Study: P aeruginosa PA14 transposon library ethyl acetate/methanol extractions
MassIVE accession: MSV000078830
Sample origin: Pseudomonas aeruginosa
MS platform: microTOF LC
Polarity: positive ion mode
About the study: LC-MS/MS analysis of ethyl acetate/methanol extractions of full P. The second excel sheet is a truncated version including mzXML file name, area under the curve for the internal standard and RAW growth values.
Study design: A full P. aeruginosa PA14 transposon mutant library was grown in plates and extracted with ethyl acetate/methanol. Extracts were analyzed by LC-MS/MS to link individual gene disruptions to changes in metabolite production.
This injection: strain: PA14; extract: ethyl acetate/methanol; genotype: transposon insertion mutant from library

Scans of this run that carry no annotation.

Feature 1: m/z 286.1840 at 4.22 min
(286.180 1.00) (159.069 0.63) (198.091 0.62) (184.074 0.43) (162.054 0.24) (172.075 0.18) (175.066 0.17) (183.068 0.15) (160.070 0.11) (158.059 0.11)

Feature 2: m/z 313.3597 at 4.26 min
(296.331 1.00) (159.067 0.49) (188.072 0.49) (290.830 0.46) (212.109 0.35) (296.200 0.35) (123.038 0.33) (272.202 0.33) (162.055 0.32) (176.067 0.30)

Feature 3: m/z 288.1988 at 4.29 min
(288.196 1.00) (159.068 0.55) (286.181 0.37) (198.090 0.26) (184.074 0.20) (175.062 0.18) (162.053 0.17) (172.076 0.14) (186.085 0.12) (158.060 0.11)

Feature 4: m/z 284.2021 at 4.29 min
(184.075 1.00) (198.092 0.88) (159.068 0.60) (186.057 0.37) (160.074 0.33) (162.056 0.32) (158.060 0.28) (284.200 0.27) (172.075 0.24) (183.067 0.24)

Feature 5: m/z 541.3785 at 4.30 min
(270.186 1.00) (272.201 0.78) (271.191 0.18) (273.208 0.06) (286.185 0.04)

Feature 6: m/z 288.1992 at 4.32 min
(288.197 1.00) (159.069 0.45) (286.180 0.33) (198.092 0.27) (184.075 0.26) (162.054 0.12) (172.075 0.11) (158.061 0.10) (186.085 0.10) (185.077 0.09)

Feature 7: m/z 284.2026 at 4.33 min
(198.091 1.00) (184.076 0.63) (159.069 0.37) (183.067 0.23) (199.098 0.17) (158.060 0.17) (185.084 0.17) (162.053 0.17) (212.104 0.16) (172.075 0.15)

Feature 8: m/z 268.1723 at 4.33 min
(184.076 1.00) (185.082 0.40) (159.067 0.28) (168.081 0.16) (172.076 0.15) (186.089 0.10) (198.089 0.05)

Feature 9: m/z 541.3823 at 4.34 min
(270.185 1.00) (272.200 0.60) (271.190 0.28) (273.205 0.07) (286.179 0.06)

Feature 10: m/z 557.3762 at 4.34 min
(270.187 1.00) (286.180 0.99) (272.202 0.92) (288.193 0.49) (287.182 0.27) (271.191 0.18) (273.204 0.10)

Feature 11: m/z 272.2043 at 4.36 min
(272.202 1.00) (159.068 0.33) (270.186 0.30) (184.076 0.21) (172.076 0.15) (185.081 0.10) (160.072 0.05) (186.087 0.04) (173.082 0.04) (168.080 0.02)

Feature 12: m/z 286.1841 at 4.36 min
(286.182 1.00) (159.067 0.56) (198.091 0.49) (184.076 0.38) (172.075 0.22) (162.056 0.16) (199.095 0.13) (186.082 0.13) (175.063 0.12) (158.060 0.12)

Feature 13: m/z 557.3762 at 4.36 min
(270.183 1.00) (286.181 0.73) (272.201 0.60) (288.193 0.29) (271.197 0.17) (289.202 0.11) (273.202 0.09) (287.185 0.05) (198.091 0.05)

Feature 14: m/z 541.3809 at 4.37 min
(270.187 1.00) (272.202 0.87) (271.188 0.17) (273.207 0.12) (286.180 0.05)

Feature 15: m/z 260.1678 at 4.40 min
(260.165 1.00) (175.062 0.56) (188.071 0.18) (186.055 0.18) (176.068 0.15) (258.150 0.13) (147.065 0.10) (146.061 0.08) (187.058 0.03)

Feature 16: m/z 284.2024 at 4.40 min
(159.067 1.00) (198.088 0.87) (284.199 0.65) (184.077 0.62) (158.062 0.31) (188.070 0.31) (212.109 0.31) (172.076 0.29) (146.057 0.25) (174.057 0.23)

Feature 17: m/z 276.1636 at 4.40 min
(274.187 1.00) (175.060 0.70) (273.201 0.56) (176.066 0.19) (147.064 0.15) (173.081 0.11) (188.071 0.11) (202.085 0.11) (160.074 0.11) (172.074 0.08)

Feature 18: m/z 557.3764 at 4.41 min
(272.202 1.00) (270.183 0.81) (288.197 0.61) (286.177 0.24) (289.198 0.15) (273.211 0.14) (271.191 0.11) (354.000 0.07) (437.203 0.07) (284.191 0.06)

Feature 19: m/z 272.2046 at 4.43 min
(272.202 1.00) (159.068 0.32) (270.187 0.31) (184.077 0.19) (172.077 0.13) (185.083 0.13) (186.089 0.04) (160.072 0.04) (173.081 0.03) (168.080 0.03)

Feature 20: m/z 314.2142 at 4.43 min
(314.212 1.00) (159.067 0.50) (172.074 0.40) (175.068 0.28) (198.089 0.26) (160.071 0.23) (184.073 0.23) (158.065 0.20) (162.048 0.19) (174.054 0.16)

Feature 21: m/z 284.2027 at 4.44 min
(284.204 1.00) (159.067 0.86) (172.076 0.56) (184.076 0.34) (198.090 0.32) (186.057 0.25) (160.074 0.25) (175.063 0.23) (183.069 0.22) (185.079 0.16)

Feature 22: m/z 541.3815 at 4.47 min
(270.187 1.00) (272.202 0.77) (271.189 0.15) (273.205 0.08)

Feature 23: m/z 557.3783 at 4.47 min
(288.196 1.00) (272.201 0.87) (270.186 0.82) (273.206 0.17) (284.202 0.15) (271.184 0.14) (289.202 0.13) (285.213 0.05) (186.093 0.05)

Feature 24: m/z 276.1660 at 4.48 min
(273.204 1.00) (274.197 0.68) (175.063 0.32) (160.070 0.25) (173.078 0.16) (159.067 0.16) (188.071 0.10) (161.077 0.09) (176.065 0.09) (172.076 0.09)

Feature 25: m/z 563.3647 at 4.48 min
(273.205 1.00) (288.198 0.92) (272.203 0.86) (294.182 0.46) (292.169 0.46) (289.198 0.45) (295.186 0.18) (270.185 0.16) (274.219 0.10) (369.421 0.10)

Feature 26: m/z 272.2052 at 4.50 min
(272.202 1.00) (159.068 0.38) (172.076 0.12) (270.185 0.12) (184.076 0.09) (160.072 0.05) (185.081 0.04) (186.088 0.03) (173.081 0.03) (175.063 0.02)

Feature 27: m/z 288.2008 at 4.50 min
(288.197 1.00) (159.068 0.40) (186.090 0.15) (162.055 0.11) (172.076 0.09) (175.062 0.06) (158.059 0.04) (160.070 0.03) (270.185 0.02) (173.080 0.02)

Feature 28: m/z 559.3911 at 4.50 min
(288.196 1.00) (272.200 0.97) (270.184 0.33) (289.198 0.13) (271.189 0.10) (273.208 0.10)

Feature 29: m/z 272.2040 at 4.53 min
(272.202 1.00) (159.067 0.39) (270.188 0.23) (184.076 0.22) (172.076 0.16) (185.084 0.12) (175.062 0.10) (186.088 0.05) (168.081 0.03) (173.081 0.03)

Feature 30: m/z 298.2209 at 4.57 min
(298.218 1.00) (159.068 0.56) (172.076 0.41) (173.082 0.15) (160.072 0.09) (296.200 0.08) (184.076 0.05) (198.090 0.05) (186.092 0.04) (210.092 0.03)
